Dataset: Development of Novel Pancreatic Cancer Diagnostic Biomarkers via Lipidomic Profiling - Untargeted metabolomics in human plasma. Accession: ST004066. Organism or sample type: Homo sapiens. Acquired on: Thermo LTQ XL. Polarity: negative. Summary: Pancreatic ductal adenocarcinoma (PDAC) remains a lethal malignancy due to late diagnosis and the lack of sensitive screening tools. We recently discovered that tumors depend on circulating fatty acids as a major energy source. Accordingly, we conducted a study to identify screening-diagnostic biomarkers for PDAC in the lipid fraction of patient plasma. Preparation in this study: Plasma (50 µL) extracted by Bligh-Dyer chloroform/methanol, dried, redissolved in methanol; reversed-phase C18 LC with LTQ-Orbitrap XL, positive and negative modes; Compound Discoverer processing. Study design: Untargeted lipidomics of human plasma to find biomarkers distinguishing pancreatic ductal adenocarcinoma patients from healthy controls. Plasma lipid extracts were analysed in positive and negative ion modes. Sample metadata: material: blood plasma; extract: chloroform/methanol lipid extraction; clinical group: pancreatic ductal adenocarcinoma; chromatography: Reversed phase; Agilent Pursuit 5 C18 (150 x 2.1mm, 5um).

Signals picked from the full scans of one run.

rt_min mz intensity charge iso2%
4.08 102.976 4.1e4 - -
4.08 128.975 3.0e4 - -
4.09 540.328 3.7e6 1 5
4.09 480.307 5.8e4 - -
4.10 452.276 2.7e5 1 -
4.12 115.153 3.0e4 - -
4.13 218.971 2.6e4 - -
4.17 566.343 1.2e6 1 5
4.17 297.242 1.4e5 - -
4.17 634.331 4.4e4 - -
4.17 556.315 4.1e4 - -
4.18 364.259 4.4e4 - -
4.19 478.292 7.6e4 - -
4.22 301.216 3.2e5 1 -
4.24 271.227 9.1e5 1 -
4.24 269.211 1.2e5 - -
4.24 339.214 8.9e4 - -
4.26 112.985 5.2e5 - -
4.26 277.216 1.5e5 - -
4.26 361.192 6.0e4 - -
4.26 387.192 5.4e4 - -
4.26 293.174 3.5e4 - -
4.27 524.333 2.0e5 1 -
4.27 451.189 5.4e4 - -
4.28 436.281 3.6e5 1 -
4.28 465.338 7.6e4 - -
4.29 419.300 7.2e4 - -
4.30 407.264 1.2e5 - -
4.31 297.242 2.8e5 1 -
4.32 554.344 1.8e5 1 -
4.35 370.294 7.2e4 - -
4.35 427.189 6.7e4 - -
4.36 526.349 1.6e5 1 -
4.36 462.297 1.5e5 - -
4.36 337.192 6.5e4 - -
4.36 363.192 6.0e4 - -
4.36 438.297 5.5e4 - -
4.36 180.972 5.2e4 - -
4.36 343.993 4.3e4 - -
4.37 253.216 4.4e4 - -
4.38 479.354 9.4e4 - -
4.39 395.218 1.3e5 - -
4.39 293.174 4.1e4 - -
4.40 373.237 4.2e4 - -
4.41 327.232 2.6e6 1 3
4.41 283.242 1.5e5 - -
4.41 411.208 6.5e4 - -
4.42 569.363 6.1e4 - -
4.42 746.610 5.1e4 - -
4.42 612.326 4.6e4 - -
4.43 628.321 1.1e5 - -
4.43 552.364 5.4e4 - -
4.47 303.232 9.6e5 1 -
4.47 669.576 1.5e5 1 -
4.47 745.607 1.1e5 - -
4.48 366.274 1.1e5 - -
4.48 285.242 7.0e4 - -
4.49 465.302 1.5e6 1 -
4.50 359.290 2.8e5 - -
4.50 493.370 1.0e5 - -
4.51 396.216 1.3e5 - -
4.52 299.258 3.4e5 - -
4.52 389.207 1.7e5 - -
4.52 325.237 1.6e5 - -
4.52 445.331 1.0e5 - -
4.52 383.265 9.5e4 - -
4.52 368.316 8.7e4 - -
4.52 380.315 8.5e4 - -
4.53 279.232 1.3e6 1 -
4.54 363.208 2.4e5 - -
4.54 341.305 8.1e4 - -
4.54 327.289 6.3e4 - -
4.55 568.360 6.6e5 1 -
4.55 480.308 4.5e5 1 -
4.56 329.247 3.0e5 - -
4.56 479.372 1.0e5 - -
4.56 525.377 9.9e4 - -
4.56 311.258 6.9e4 - -
4.60 409.280 1.7e5 1 -
4.63 507.385 2.6e4 - -
4.64 479.318 7.3e4 - -
4.64 445.331 2.2e4 - -
4.64 154.974 2.0e4 - -
4.64 162.982 1.9e4 - -
4.64 218.971 1.7e4 - -
4.65 313.237 2.7e4 - -
4.68 248.959 2.3e4 - -
4.73 299.258 3.2e5 1 -
4.74 464.312 4.6e5 1 -
4.74 596.331 2.0e5 1 -
4.74 327.289 1.6e5 - -
4.75 297.242 3.9e5 1 -
4.75 441.393 9.8e4 - -
4.75 580.337 5.8e4 - -
4.76 365.207 1.4e5 - -
4.76 447.331 1.4e5 - -
4.77 112.985 7.0e5 - -
4.77 255.232 2.8e5 - -
4.77 493.334 1.6e5 - -
4.77 339.208 1.4e5 - -
4.77 382.331 1.3e5 - -
4.78 507.349 7.2e4 - -
4.80 325.273 1.1e6 1 -
4.80 180.972 9.2e4 - -
4.83 331.263 1.5e5 - -
4.83 563.502 6.2e4 - -
4.84 281.247 1.6e6 1 -
4.84 327.253 2.6e5 1 -
4.84 365.223 1.5e5 - -
4.84 391.223 1.2e5 - -
4.84 139.007 4.3e4 - -
4.85 349.234 3.8e4 - -
4.89 397.367 9.7e4 - -
4.90 293.247 2.1e5 1 -
4.91 396.346 6.8e4 - -
4.91 293.174 5.8e4 - -
4.92 404.300 6.1e4 - -
4.94 157.011 2.6e4 - -
4.98 387.320 3.1e5 1 -
4.99 377.292 6.5e4 - -
5.02 346.175 7.5e4 - -
5.02 564.341 4.9e4 1 -
5.03 115.152 2.2e4 - -
5.05 857.514 3.6e4 1 -
5.05 307.263 2.0e4 - -
5.06 339.289 1.7e5 1 -
5.06 833.514 3.8e4 1 -
5.08 139.007 1.3e4 - -
5.09 409.309 3.7e4 - -
5.10 411.383 1.8e4 - -
5.12 859.528 1.1e4 - -
5.16 834.543 1.9e4 - -
5.17 658.477 2.8e4 - -
5.18 154.974 3.8e4 - -
5.18 172.966 1.9e4 - -
5.18 250.144 1.3e4 - -
5.19 818.550 5.2e4 1 -
5.19 430.352 3.1e4 - -
5.19 218.971 2.3e4 - -
5.19 110.984 1.7e4 - -
5.19 118.992 1.3e4 - -
5.19 138.019 1.2e4 - -
5.24 491.338 1.1e5 1 -
5.25 192.972 2.1e4 - -
5.26 457.236 5.6e4 - -
5.29 180.972 3.8e4 - -
5.30 283.263 3.5e5 1 -
5.32 393.239 1.6e5 - -
5.32 487.352 9.4e4 - -
5.32 329.268 7.5e4 - -
5.33 367.239 4.2e5 1 -
5.33 835.530 4.6e4 - -
5.34 353.304 3.5e6 1 2
5.35 309.278 9.8e4 - -
5.35 457.236 6.8e4 - -
5.35 381.336 5.1e4 - -
5.38 393.255 1.2e5 - -
5.38 343.993 7.0e4 - -
5.38 293.174 6.9e4 - -
5.38 139.007 5.6e4 - -
5.38 115.159 4.5e4 - -
5.39 419.254 5.5e4 - -
5.39 483.252 4.7e4 - -
5.40 885.544 2.8e5 1 -
5.43 321.278 4.6e5 1 -
5.44 861.546 1.1e5 1 -
5.44 145.748 3.7e4 - -
5.46 154.974 4.8e4 - -
5.46 218.971 3.1e4 - -
5.48 677.496 3.4e4 - -
5.52 327.263 2.9e4 - -
5.56 250.144 1.1e4 - -
5.58 162.982 2.2e4 - -
5.59 465.302 1.2e4 - -
5.60 316.946 1.6e4 - -
5.61 887.559 2.5e4 1 -
5.69 489.367 3.2e4 - -
5.69 846.582 3.1e4 1 -
5.71 250.144 1.2e4 - -
5.75 172.966 1.1e4 - -
5.76 653.497 2.0e4 - -
5.79 499.376 1.0e5 1 -
5.80 381.336 1.5e4 - -
5.80 145.739 1.3e4 - -
5.82 679.512 2.8e4 1 -
5.82 157.011 2.2e4 - -
5.82 115.153 1.4e4 - -
5.85 863.561 2.0e4 - -
5.87 421.366 2.7e4 - -
5.91 102.957 1.7e4 - -
5.92 316.946 4.1e4 - -
5.93 248.959 9.5e4 - -
5.93 729.610 4.7e4 1 -
5.96 499.377 2.2e4 - -
5.97 709.642 2.0e4 - -
5.98 115.150 1.1e4 - -
6.02 719.530 1.3e5 1 9
6.02 787.517 1.5e4 - -
6.05 636.457 1.2e4 - -
6.08 653.580 4.1e4 1 -
6.14 745.546 1.2e5 1 10
6.14 813.533 1.3e4 - -
6.20 554.477 2.5e4 - -
6.21 158.978 7.3e3 - -
6.24 248.959 1.1e5 - -
6.24 180.972 8.4e4 - -
6.24 316.946 4.2e4 - -
6.24 102.957 1.2e4 - -
6.25 112.985 4.8e5 1 -
6.25 384.933 1.1e4 - -
6.31 906.609 3.3e4 1 -
6.33 580.491 2.7e4 - -
6.33 115.147 1.0e4 - -
6.36 733.547 6.3e4 1 -
6.37 774.526 1.3e4 - -
6.39 113.989 8.9e3 - -
6.44 744.559 2.5e4 - -
6.46 800.540 2.2e4 1 -
6.49 110.984 2.2e4 - -
6.49 91.004 1.8e4 - -
6.49 250.144 1.5e4 - -
6.49 218.971 1.2e4 - -
6.53 824.540 7.8e4 1 -
6.59 248.959 2.3e4 - -
6.59 850.555 8.5e3 - -
6.62 826.555 2.0e4 - -
6.65 815.548 9.0e3 - -
6.68 747.562 2.1e5 1 10
6.68 737.533 6.0e3 - -
6.71 115.131 5.5e3 - -
6.83 850.556 6.1e4 1 13
6.83 102.975 3.4e4 - -
6.83 128.974 2.9e4 - -
6.87 773.577 1.6e4 1 -
6.89 115.125 6.5e3 - -
6.91 776.540 1.4e4 - -
6.96 582.507 3.6e4 1 -
6.97 826.555 7.3e4 1 14
7.04 749.578 8.7e3 - -
7.04 852.571 5.0e3 - -
7.15 802.555 9.7e4 1 14
7.23 115.127 6.4e3 - -
7.26 828.571 4.0e4 1 -
7.33 852.571 2.0e4 1 -
7.39 140.994 6.0e4 - -
7.40 722.509 7.4e4 1 -
7.41 112.985 1.6e6 - -
7.41 495.322 4.4e4 - -
7.41 469.322 3.4e4 - -
7.47 145.706 1.4e4 - -
7.48 112.985 2.3e6 1 -
7.48 748.524 5.6e4 1 -
7.48 343.993 2.9e4 - -
7.49 180.972 7.1e4 - -
7.49 139.007 1.7e4 - -
7.52 129.975 2.5e4 - -
7.53 157.011 3.9e4 - -
7.53 248.959 3.8e4 - -
7.53 581.523 3.1e4 - -
7.55 786.562 1.8e4 - -
7.58 812.576 2.3e4 1 -
7.61 816.570 1.7e4 - -
7.63 838.592 8.8e3 - -
7.64 775.592 6.3e4 1 12
7.69 778.556 2.0e4 1 -
7.71 878.587 1.8e4 1 -
7.82 804.572 9.6e4 1 13
7.82 145.710 5.6e3 - -
7.87 115.129 5.8e3 - -
7.95 102.975 4.6e4 - -
7.95 250.143 2.0e4 - -
7.96 154.974 1.1e5 - -
7.96 128.974 6.6e4 - -
7.96 110.984 4.5e4 - -
7.96 162.982 2.0e4 - -
7.96 91.004 1.9e4 - -
7.96 610.538 1.7e4 - -
7.96 118.992 1.3e4 - -
7.98 854.588 5.9e4 1 14
8.04 115.129 6.0e3 - -
8.17 830.586 8.8e4 1 14
8.33 788.577 1.4e4 - -
8.36 248.959 6.5e4 - -
8.36 316.946 2.0e4 - -
8.41 818.586 1.5e4 - -
8.45 750.540 1.9e4 1 -
8.47 764.577 1.3e4 - -
8.53 856.603 3.9e4 1 -
8.61 790.592 1.9e4 - -
8.64 157.011 1.9e4 - -
8.64 218.971 1.5e4 - -
8.65 343.993 1.9e4 - -
8.65 791.596 1.1e4 - -
8.70 112.985 5.4e5 1 -
8.70 316.946 4.6e4 - -
8.70 102.957 1.4e4 - -
8.70 384.933 1.2e4 - -
8.72 248.959 1.2e5 - -
8.72 180.972 9.7e4 - -
8.76 840.608 1.3e4 - -
8.81 172.966 8.0e3 - -
8.87 803.624 6.4e4 1 -
8.87 871.610 8.1e3 - -
8.88 829.640 3.4e4 1 -
8.96 806.587 1.0e4 - -
8.96 115.157 8.4e3 - -
9.02 832.602 4.9e4 1 16
9.16 856.659 2.6e4 - -
9.20 855.655 4.7e4 - -
9.23 638.570 1.4e4 - -
9.47 858.618 8.5e3 - -
9.58 690.601 1.4e4 - -
9.61 817.639 1.8e4 1 -
9.65 844.658 9.3e3 - -
9.67 139.007 1.1e4 - -
9.75 828.652 1.2e4 - -
9.76 854.668 1.8e4 1 -
9.90 843.655 2.1e4 1 -
9.94 113.989 1.7e4 - -
10.03 112.985 7.4e5 - -
10.03 102.957 2.9e4 - -
10.06 452.921 1.3e4 - -
10.07 248.959 2.2e5 - -
10.07 129.975 1.7e4 - -
10.11 384.933 3.6e4 - -
10.11 242.943 8.1e3 - -
10.12 180.972 1.8e5 - -
10.12 316.946 1.0e5 - -
10.12 238.931 1.8e4 - -
10.14 157.011 2.2e4 - -
10.14 174.955 1.9e4 - -
10.14 306.918 1.1e4 - -
10.14 170.944 9.4e3 - -
10.15 249.963 9.8e3 - -
10.26 218.971 9.9e3 - -
10.33 831.654 3.7e4 1 -
10.37 102.975 8.3e3 - -
10.42 857.670 7.5e4 1 14
10.43 110.984 2.7e4 - -
10.68 139.007 9.4e3 - -
10.89 666.600 3.1e4 1 -
10.90 692.616 5.4e4 1 -
11.03 249.963 1.1e4 - -
11.11 306.918 1.4e4 - -
11.13 170.944 1.1e4 - -
11.16 242.942 1.3e4 - -
11.19 452.921 1.8e4 - -
11.24 692.616 1.4e4 - -
11.34 218.971 1.6e4 - -
11.34 139.006 1.2e4 - -
11.38 845.670 3.9e4 1 -
11.52 856.683 1.2e4 - -
11.70 306.918 2.6e4 - -
11.71 248.959 4.1e5 1 -
11.71 316.947 2.3e5 - -
11.71 384.933 9.5e4 - -
11.71 174.956 4.1e4 - -
11.90 680.617 3.2e4 - -
11.90 242.943 1.9e4 - -
12.12 102.957 5.1e4 - -
12.12 129.975 3.6e4 - -
12.14 452.920 4.7e4 - -
12.14 238.931 3.9e4 - -
12.14 170.944 1.6e4 - -
12.43 859.686 6.1e4 1 -
12.43 110.984 2.8e4 - -
12.45 218.971 1.4e4 - -
12.45 927.674 1.1e4 - -
12.48 162.982 1.3e4 - -
12.51 172.966 1.1e4 - -
12.53 139.007 9.7e3 - -
13.04 694.631 6.6e4 1 -
13.22 104.954 1.8e4 - -
13.50 110.984 1.3e4 - -
13.75 113.989 2.3e4 - -
14.18 104.954 1.5e4 - -
14.63 374.905 1.8e4 - -
15.41 104.954 1.7e4 - -
15.67 157.011 2.9e4 - -
16.71 104.954 1.8e4 - -
16.72 374.905 2.0e4 - -
16.88 104.954 1.9e4 - -
16.99 238.931 5.1e4 - -
16.99 306.918 4.5e4 - -
16.99 170.944 2.4e4 - -
17.13 139.007 2.4e4 - -
17.30 343.993 4.0e4 - -
17.44 249.963 3.1e4 - -
17.45 452.921 7.7e4 - -
17.46 316.946 4.2e5 - -
17.46 384.933 1.8e5 - -
17.46 113.989 3.3e4 - -
17.55 154.974 2.4e5 - -
17.55 158.978 1.6e5 - -
17.55 226.965 1.2e5 - -
17.55 294.952 5.9e4 - -
17.58 304.913 4.3e4 - -
17.66 128.975 9.1e4 - -
17.74 126.979 4.4e4 - -
17.75 218.971 5.0e4 - -
